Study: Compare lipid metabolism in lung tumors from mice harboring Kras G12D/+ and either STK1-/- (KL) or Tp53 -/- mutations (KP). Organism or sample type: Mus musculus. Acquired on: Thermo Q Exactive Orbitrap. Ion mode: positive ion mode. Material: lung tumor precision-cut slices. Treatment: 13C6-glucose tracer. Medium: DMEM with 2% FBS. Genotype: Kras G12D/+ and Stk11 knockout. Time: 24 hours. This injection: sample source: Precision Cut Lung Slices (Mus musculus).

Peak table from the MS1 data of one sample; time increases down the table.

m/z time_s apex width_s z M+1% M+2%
979.843 958 3.2e6 32 - - -
680.634 958 1.7e6 14 1 55 -
976.833 958 6.2e6 25 1 72 -
720.650 958 2.2e6 10 1 62 16
942.754 959 9.9e6 23 1 66 36
888.828 959 1.8e6 20 - - -
898.768 959 1.5e6 15 - - -
886.822 960 7.9e6 24 1 67 -
946.768 960 7.6e6 21 - - -
931.773 960 1.8e6 20 1 70 -
888.793 960 1.7e6 18 1 42 -
819.780 961 1.3e6 27 - - -
886.786 962 7.6e6 30 1 66 -
899.767 962 2.2e6 15 1 55 -
793.613 962 1.1e6 7 - - -
855.762 963 2.9e6 49 1 32 -
668.683 963 1.1e6 6 - - -
838.814 964 2.1e6 30 - - -
890.792 964 2.2e6 18 - - -
728.634 964 1.9e6 6 1 53 -
869.699 965 6.2e6 17 1 60 -
666.676 965 2.9e6 6 1 48 -
876.704 965 2.6e6 12 - - -
699.596 965 2.0e6 8 1 50 -
856.736 965 1.9e6 20 1 49 -
908.838 965 1.9e6 32 - - -
862.786 965 1.2e6 15 1 75 -
860.770 965 1.2e6 13 - - -
853.786 965 1.1e6 16 - - -
744.593 966 1.2e7 7 1 54 16
836.807 966 1.1e7 32 - - -
727.566 966 1.0e7 7 1 49 13
1686.469 966 1.6e6 12 1 47 -
874.758 966 1.6e6 12 1 68 68
873.694 966 1.6e6 19 1 68 -
1679.507 967 3.1e6 14 1 108 71
749.548 967 1.5e6 6 - - -
575.503 967 7.8e6 17 1 38 8
879.783 967 2.6e6 19 1 37 36
873.755 968 6.7e6 13 - - -
855.731 968 4.4e6 18 - - -
860.806 968 1.3e6 21 - - -
907.832 969 4.3e6 48 - - -
878.781 969 4.0e6 19 - - -
1684.463 969 2.1e6 14 1 114 -
930.760 969 1.5e6 27 - - -
839.744 969 1.4e6 11 - - -
877.707 969 1.2e6 12 - - -
891.797 969 1.3e6 15 - - -
837.811 970 6.9e6 31 - - -
563.540 970 3.5e6 46 1 44 -
891.778 970 2.3e6 35 - - -
833.734 970 1.3e6 10 1 45 21
1002.848 970 1.1e6 18 - - -
810.755 973 1.4e6 16 - - -
830.724 973 1.3e6 17 - - -
929.778 973 9.7e6 16 1 35 -
684.696 973 2.0e6 7 1 42 67
666.686 973 1.4e6 6 1 49 67
664.679 973 1.1e6 5 1 44 -
622.649 974 1.5e6 7 - - -
682.689 974 1.3e6 8 1 59 -
933.731 974 1.3e6 15 1 75 -
700.657 975 1.1e6 8 - - -
960.829 976 1.7e6 19 - - -
553.498 976 1.4e6 8 1 37 -
640.678 977 3.0e6 6 1 50 -
570.524 977 2.9e6 7 1 46 -
934.822 977 1.1e6 21 - - -
642.685 977 2.4e6 8 1 39 -
997.727 977 1.0e6 22 1 79 -
959.825 978 3.3e6 23 - - -
924.713 978 1.4e6 17 - - -
1000.736 979 1.9e6 12 1 73 27
992.770 979 1.1e7 24 1 70 33
854.759 980 5.3e6 37 - - -
936.801 980 2.8e6 23 - - -
915.776 980 2.2e6 26 - - -
923.710 980 2.2e6 25 - - -
961.832 980 1.3e6 17 - - -
1051.914 980 1.2e6 18 - - -
927.722 980 1.1e6 19 - - -
958.822 980 4.9e6 22 - - -
849.695 980 3.0e6 16 - - -
630.618 980 1.4e6 25 1 55 -
883.749 980 1.1e6 22 1 65 -
942.754 981 9.9e6 13 1 75 -
937.805 981 1.7e6 23 - - -
852.704 982 2.8e6 14 1 49 -
850.697 982 1.8e6 15 - - -
950.720 982 1.6e6 13 1 64 24
874.728 982 1.1e6 14 1 63 37
912.826 982 3.8e6 24 1 26 -
944.761 982 2.8e6 14 - - -
853.769 982 1.9e6 12 - - -
947.770 984 4.5e6 13 - - -
850.758 984 2.7e6 14 1 87 58
999.820 984 3.8e6 45 - - -
953.757 985 5.7e6 25 - - -
809.733 985 3.6e6 14 1 49 24
806.723 985 2.6e6 16 - - -
863.746 985 2.5e6 29 - - -
857.784 986 1.3e6 13 - - -
1000.824 987 1.6e6 24 - - -
684.613 987 1.5e6 15 1 52 -
865.757 987 1.0e6 15 1 71 -
998.817 987 5.1e6 51 - - -
913.761 987 3.3e6 28 - - -
841.765 987 2.4e6 27 1 60 -
780.748 987 2.1e6 11 - - -
924.775 987 1.6e6 23 1 49 -
941.811 987 1.5e6 24 - - -
807.726 987 1.4e6 18 - - -
861.801 988 5.4e6 19 - - -
769.711 988 4.8e6 13 1 55 -
954.760 988 3.8e6 23 - - -
784.761 988 1.6e6 10 - - -
791.785 988 1.4e6 12 1 61 89
687.624 988 1.3e6 15 - - -
788.775 988 1.1e6 10 - - -
781.751 989 3.0e6 13 - - -
778.741 989 2.1e6 13 - - -
916.779 989 1.6e6 22 - - -
969.732 989 1.3e6 23 1 75 33
775.731 989 2.7e6 13 1 70 -
785.764 989 1.8e6 12 1 58 -
789.778 989 1.6e6 11 - - -
892.782 989 1.4e6 29 - - -
565.555 989 1.3e6 24 - - -
689.630 989 1.2e6 7 1 66 81
862.804 990 2.1e6 22 1 36 -
860.797 991 6.5e6 23 - - -
537.524 991 3.9e6 45 1 42 -
777.737 991 3.1e6 13 - - -
914.764 991 2.0e6 26 - - -
864.749 991 1.5e6 26 - - -
787.771 991 1.5e6 13 - - -
1128.316 991 1.1e7 7 - - -
903.820 991 1.1e7 54 - - -
768.707 991 9.4e6 13 - - -
975.820 991 6.2e6 54 - - -
905.747 991 5.2e6 27 - - -
920.719 991 3.6e6 24 1 33 14
779.744 991 3.4e6 13 - - -
940.808 991 2.7e6 20 - - -
783.757 991 2.4e6 13 - - -
782.754 991 1.4e6 13 - - -
599.503 991 1.3e6 16 1 43 -
881.760 992 1.3e6 12 - - -
1784.493 993 1.3e6 12 1 99 -
1780.542 993 1.1e6 14 1 65 -
929.800 993 2.5e6 20 - - -
577.519 994 2.9e6 53 - - -
546.524 995 5.0e6 7 1 44 9
529.498 995 4.3e6 7 1 44 -
902.798 995 2.7e6 15 - - -
919.715 996 5.9e6 26 - - -
978.760 996 2.7e6 18 1 49 -
865.804 996 1.1e6 24 - - -
746.681 996 1.1e7 22 1 62 -
809.491 996 7.8e6 6 1 43 11
844.682 996 4.1e6 8 - - -
928.796 997 3.4e6 21 - - -
977.758 998 4.0e6 17 - - -
845.685 998 3.0e6 8 1 28 -
976.736 998 2.8e6 23 - - -
993.733 998 1.0e6 12 - - -
787.654 998 1.2e6 9 1 73 53
611.597 998 1.2e6 7 - - -
593.587 999 1.3e6 6 1 44 -
628.624 999 1.2e6 8 1 49 -
864.801 1000 1.6e6 24 - - -
973.725 1000 1.8e6 23 1 73 -
913.805 1001 1.6e6 28 - - -
885.673 1001 1.3e6 10 - - -
748.687 1001 1.9e6 19 - - -
881.722 1002 9.6e6 12 - - -
867.811 1002 2.6e6 23 1 62 -
863.692 1002 5.6e6 12 1 74 24
981.868 1003 2.8e6 96 - - -
686.712 1003 1.8e6 8 1 50 76
680.691 1004 3.6e6 7 1 53 58
882.725 1004 3.2e6 14 - - -
900.715 1004 1.3e6 17 - - -
684.705 1004 1.2e6 8 1 56 -
859.750 1004 1.2e6 19 1 62 -
714.643 1004 1.2e6 13 - - -
715.646 1004 1.4e6 7 - - -
696.745 1004 1.1e6 6 1 47 94
717.653 1005 1.2e6 9 - - -
977.738 1005 1.1e6 26 - - -
713.639 1006 1.4e6 16 - - -
710.629 1006 1.4e6 10 1 57 -
933.763 1006 1.2e6 14 - - -
867.777 1006 1.2e6 20 - - -
841.801 1007 4.6e6 17 1 63 -
830.759 1007 2.6e6 19 - - -
980.865 1007 3.7e6 71 - - -
1021.796 1007 2.0e6 14 1 57 27
906.849 1007 1.2e6 8 - - -
